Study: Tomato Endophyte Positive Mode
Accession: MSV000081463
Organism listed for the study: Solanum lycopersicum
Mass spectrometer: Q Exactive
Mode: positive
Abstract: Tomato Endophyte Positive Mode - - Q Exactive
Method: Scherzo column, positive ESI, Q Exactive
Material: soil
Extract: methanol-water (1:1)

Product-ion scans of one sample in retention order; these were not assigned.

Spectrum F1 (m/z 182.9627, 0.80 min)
# faint (<10%)
116.9884,144.9835,172.9782,105.0034
# intense (>50%)
134.9991,162.9941,153.0098

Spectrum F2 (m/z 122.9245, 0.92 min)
# faint (<10%)
122.9248,94.9300,105.0037
# moderate (10-50%)
118.0351,82.0141
# intense (>50%)
100.0246

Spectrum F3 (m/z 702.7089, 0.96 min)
# faint (<10%)
236.9053
# moderate (10-50%)
252.8831
# intense (>50%)
122.9247,336.8442

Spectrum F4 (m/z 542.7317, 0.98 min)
# moderate (10-50%)
290.8473
# intense (>50%)
122.9247,206.8863

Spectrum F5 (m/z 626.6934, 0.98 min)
# moderate (10-50%)
290.8473
# intense (>50%)
122.9247,206.8863

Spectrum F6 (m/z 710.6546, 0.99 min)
# intense (>50%)
122.9247,206.8862,290.8472

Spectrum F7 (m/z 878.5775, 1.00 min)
# faint (<10%)
458.7705,374.8096
# intense (>50%)
122.9247,206.8863,290.8473

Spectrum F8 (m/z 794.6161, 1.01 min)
# faint (<10%)
374.8090,458.7714
# intense (>50%)
122.9247,290.8472,206.8862

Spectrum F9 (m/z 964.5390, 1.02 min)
# faint (<10%)
458.7708,460.7689,374.8099
# moderate (10-50%)
290.8473,292.8454,124.9228,208.8844
# intense (>50%)
122.9247,206.8863

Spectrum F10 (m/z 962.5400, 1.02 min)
# faint (<10%)
374.8087
# moderate (10-50%)
458.7708
# intense (>50%)
122.9247,206.8863,290.8473

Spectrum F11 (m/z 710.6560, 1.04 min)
# faint (<10%)
181.9619
# intense (>50%)
122.9247,206.8864,290.8474

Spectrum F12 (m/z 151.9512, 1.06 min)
# faint (<10%)
124.0765,129.0213,100.0250,128.0201,105.0039,108.0450,79.0548
# moderate (10-50%)
134.0602,107.9601
# intense (>50%)
94.9298

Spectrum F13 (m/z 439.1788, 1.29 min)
# faint (<10%)
140.0683,291.0945
# intense (>50%)
231.0843,277.0895

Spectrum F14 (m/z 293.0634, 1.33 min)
# faint (<10%)
158.9967,116.9860,219.0184,128.9859,177.0084,283.0717,237.0278,152.9861,143.0022,110.9758,170.9970,201.0077,161.0131,84.9601,146.9969
# moderate (10-50%)
265.0594,98.9754
# intense (>50%)
293.0630

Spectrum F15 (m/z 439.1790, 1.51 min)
# faint (<10%)
140.0686,265.0590
# moderate (10-50%)
277.0895
# intense (>50%)
231.0844

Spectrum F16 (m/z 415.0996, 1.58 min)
# moderate (10-50%)
161.0299,119.0191,279.0561,177.0248,415.1006,203.0405,291.0560,295.0306,193.0022,173.0299,397.0844,361.0632,313.0433,177.0077,158.9972
# intense (>50%)
261.0459,379.0735,143.0192

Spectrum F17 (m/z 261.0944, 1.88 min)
# faint (<10%)
148.0602,181.0470
# moderate (10-50%)
243.0479,86.0966
# intense (>50%)
261.0946

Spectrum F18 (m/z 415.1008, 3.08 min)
# faint (<10%)
119.0860,70.0657,98.9758,287.7631,85.0286,397.9769,116.9861
# intense (>50%)
415.1003

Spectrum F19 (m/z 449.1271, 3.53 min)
# faint (<10%)
375.0519,389.0700,126.0550
# moderate (10-50%)
245.0636,287.0740
# intense (>50%)
227.0532

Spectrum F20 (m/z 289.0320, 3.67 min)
# faint (<10%)
81.0312,157.0110,143.0320
# moderate (10-50%)
185.0424
# intense (>50%)
203.0529,127.0368

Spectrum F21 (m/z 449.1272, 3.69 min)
# faint (<10%)
375.0555,389.0696,229.0331
# moderate (10-50%)
287.0746
# intense (>50%)
227.0531,245.0634

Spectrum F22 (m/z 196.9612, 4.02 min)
# faint (<10%)
172.9526,179.1064,87.0443,147.0443,151.0393,116.9950,91.0544,150.0677,135.1170,109.0650,119.0495,179.0703
# moderate (10-50%)
137.0600
# intense (>50%)
98.9844

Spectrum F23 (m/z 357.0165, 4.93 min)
# moderate (10-50%)
149.0123,264.9689,143.0018,201.0072,162.9917,84.9599,116.9861,98.9755,296.9950,182.9967,134.9967,144.9810,240.9692,173.0126
# intense (>50%)
282.9795,357.0168,300.9900,161.0124

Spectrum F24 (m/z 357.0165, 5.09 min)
# moderate (10-50%)
161.0124,264.9690,201.0071,143.0018,149.0124,162.9917,84.9599,116.9860,296.9941,144.9811,98.9753,134.9967,182.9968,173.0125,240.9694
# intense (>50%)
282.9794,357.0172,300.9897

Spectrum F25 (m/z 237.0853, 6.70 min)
# faint (<10%)
132.9873,203.9392,201.9233
# moderate (10-50%)
192.0658,213.9225
# intense (>50%)
237.0853,140.0320

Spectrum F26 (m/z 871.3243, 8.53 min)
# faint (<10%)
325.1182,166.0864,190.0499,487.1712,136.0758,138.0915
# moderate (10-50%)
172.0394,357.1450
# intense (>50%)
204.0658

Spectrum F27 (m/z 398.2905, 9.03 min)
# moderate (10-50%)
81.0701,228.1599,166.1227,98.0602,274.2012,319.2272,291.1955,72.0448,93.0700,79.0545,107.0856,95.0857,284.2212,352.2488
# intense (>50%)
398.2957,256.1910,380.2808,210.1493

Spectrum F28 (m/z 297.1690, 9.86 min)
# moderate (10-50%)
93.0701,107.0493,95.0857,81.0338,159.1173,187.1121,135.1170,177.1280,79.0546,123.0807,91.0544,145.0651,149.1329,241.1436,279.1598,95.0494
# intense (>50%)
297.1678,81.0702

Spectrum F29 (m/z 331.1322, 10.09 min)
# faint (<10%)
313.1215,144.0116,286.0469,162.0221,242.0578,258.0526,228.1057,86.9900,273.0390,301.0345
# moderate (10-50%)
116.0166,270.0522,285.1265,331.1294,316.0577,210.0952,287.0549
# intense (>50%)
315.0496

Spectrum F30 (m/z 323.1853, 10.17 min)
# intense (>50%)
91.0544,163.0757,107.0493,135.0805,122.0728,79.0545,93.0700,81.0701,161.0964,147.0807,290.1876,105.0701,323.1825,305.1749,119.0493,107.0857,95.0493,109.0649

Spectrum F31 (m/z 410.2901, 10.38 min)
# faint (<10%)
107.0856
# moderate (10-50%)
166.0866,392.2805,81.0702,95.0856,336.2537,322.2021,250.1805,93.0701,94.0653,105.0701,275.2007,112.1122,79.0545,91.0544,119.0857
# intense (>50%)
410.2936,364.2856

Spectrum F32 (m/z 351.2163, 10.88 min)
# moderate (10-50%)
93.0700,99.0806,79.0545,109.0650,95.0857,107.0856,119.0857,105.0700,91.0544,121.1013,259.2060,133.1013,147.1170,135.1170,277.2160
# intense (>50%)
351.2147,81.0701,137.0599

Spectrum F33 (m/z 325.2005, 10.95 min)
# moderate (10-50%)
263.1642,81.0702,97.1013,123.0806,109.1014,125.0963,93.0700,119.0858,107.0857,79.0545,289.1793,109.0650,95.0857,83.0858,91.0544,137.0963,105.0701
# intense (>50%)
325.1985

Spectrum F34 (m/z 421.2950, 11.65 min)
# faint (<10%)
149.0964,93.0701,95.0857,119.0856,123.0807,161.0963,105.0700,121.1012,79.0544,145.1013
# moderate (10-50%)
177.1277,347.2588,329.2477,109.0650,107.0856,81.0701
# intense (>50%)
421.2987,135.0806

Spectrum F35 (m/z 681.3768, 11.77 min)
# faint (<10%)
551.3135,283.1084,139.0846,403.2477,305.1358,299.1035,453.2049,267.1327,196.0948,277.1412,281.0929,227.0460,170.0482
# moderate (10-50%)
301.1189,583.2671,171.0566
# intense (>50%)
681.3768

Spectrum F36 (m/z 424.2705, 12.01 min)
# moderate (10-50%)
291.1956,107.0857,95.0857,125.0963,138.1280,93.0700,123.0806,79.0545,82.0654,83.0858
# intense (>50%)
350.2333,378.2656,406.2607,424.2742,180.1377,81.0701,97.1013,332.2223

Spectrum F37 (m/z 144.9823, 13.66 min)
# faint (<10%)
103.9556,144.9823,100.0758
# moderate (10-50%)
117.0700
# intense (>50%)
121.9663

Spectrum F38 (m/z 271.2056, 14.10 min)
# moderate (10-50%)
147.1170,133.1013,145.1014,93.0700,109.1014,81.0701,157.1014,197.1327,159.1171
# intense (>50%)
131.0857,121.1013,95.0856,271.2042,119.0857,123.1170,107.0856,149.0964,105.0700

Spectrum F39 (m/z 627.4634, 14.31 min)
# moderate (10-50%)
147.1169,121.1014,131.0856,161.1328,145.1013,91.0543,259.2057,333.2429
# intense (>50%)
81.0701,627.4688,93.0700,95.0856,105.0700,133.1013,119.0857,609.4539,107.0856,79.0545

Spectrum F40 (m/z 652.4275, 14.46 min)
# faint (<10%)
89.0598,500.2157,573.2540,635.2783,575.2573,487.2116,546.2398,472.2306,133.0862,459.2134,474.2020,518.2297
# moderate (10-50%)
652.4273,488.2159,602.2488
# intense (>50%)
574.2538,634.2751,309.2785

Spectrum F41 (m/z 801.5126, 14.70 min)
# faint (<10%)
703.4032,291.1563,293.1371,405.2631,321.1322,307.1511,345.2060,235.1304,419.2431,498.1737
# moderate (10-50%)
389.2677,391.2456
# intense (>50%)
801.5136

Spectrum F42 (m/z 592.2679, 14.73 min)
# faint (<10%)
503.2439,473.2353,519.2420,446.2071,447.2184,488.2569,432.1915
# moderate (10-50%)
504.2476,445.1986,461.2333,505.2251,433.2390,431.1865,532.2397
# intense (>50%)
533.2551,592.2669,460.2245,459.2171

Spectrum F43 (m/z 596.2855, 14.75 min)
# faint (<10%)
462.2325,535.2614,358.0413,250.8950,103.0479
# moderate (10-50%)
536.2631,463.2338
# intense (>50%)
596.2852

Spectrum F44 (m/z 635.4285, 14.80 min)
# faint (<10%)
315.1933,447.2168,547.2658,343.2237,475.2138,474.2066,419.2233,561.2448,445.2045,487.2134,81.0699,542.3853,275.1994,417.1661,447.3481,446.2123
# moderate (10-50%)
575.2656
# intense (>50%)
635.4277

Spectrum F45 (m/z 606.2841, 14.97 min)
# faint (<10%)
473.2321,445.2036,431.1830,574.2569,446.2099,474.2393,447.2203
# moderate (10-50%)
459.2179,460.2246,461.2325,433.2407,519.2393
# intense (>50%)
547.2710,606.2844

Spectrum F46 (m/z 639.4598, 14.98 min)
# faint (<10%)
589.2746,622.2967,560.2739,475.2412,559.2698,474.2346
# intense (>50%)
639.4599,621.2987,561.2779

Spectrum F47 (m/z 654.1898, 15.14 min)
# faint (<10%)
521.1375,636.2951,567.2907,566.2869,504.2429,492.1035,466.2346,522.1459
# moderate (10-50%)
494.1534,311.2950,635.2832,654.1848
# intense (>50%)
594.1701

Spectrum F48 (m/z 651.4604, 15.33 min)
# faint (<10%)
619.2918,373.2357,633.3036,485.2349,531.2394,503.2456,473.2347,605.2701,573.2883,133.1015,153.0509,180.8706
# moderate (10-50%)
317.2101,559.2794
# intense (>50%)
651.4599

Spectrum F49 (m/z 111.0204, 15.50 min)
# faint (<10%)
106.0150,87.0042
# intense (>50%)
88.0045,97.0097

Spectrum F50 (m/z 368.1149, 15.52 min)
# faint (<10%)
276.1573
# moderate (10-50%)
368.1131,350.1031
# intense (>50%)
306.1132

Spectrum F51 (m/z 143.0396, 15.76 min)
# faint (<10%)
119.9606,79.0181,78.9973,88.0233,102.0130,125.0236,71.9523
# moderate (10-50%)
97.0078,137.9712,101.9500
# intense (>50%)
120.0238

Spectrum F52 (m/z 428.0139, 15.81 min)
# faint (<10%)
404.9979,177.0073,223.0134,168.9807,140.9859,212.9704,342.9975,267.0029,179.0228,299.0091,210.0070
# moderate (10-50%)
230.9815,158.9967,161.0124,386.9875
# intense (>50%)
205.0023,186.9916,248.9920

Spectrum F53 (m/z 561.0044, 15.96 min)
# faint (<10%)
342.9978,223.0129,168.9807,177.0071,267.0021,212.9713,179.0231,299.0070,143.0022,368.9744
# moderate (10-50%)
230.9814,158.9968,386.9879,404.9989,161.0127
# intense (>50%)
205.0023,186.9917,248.9921
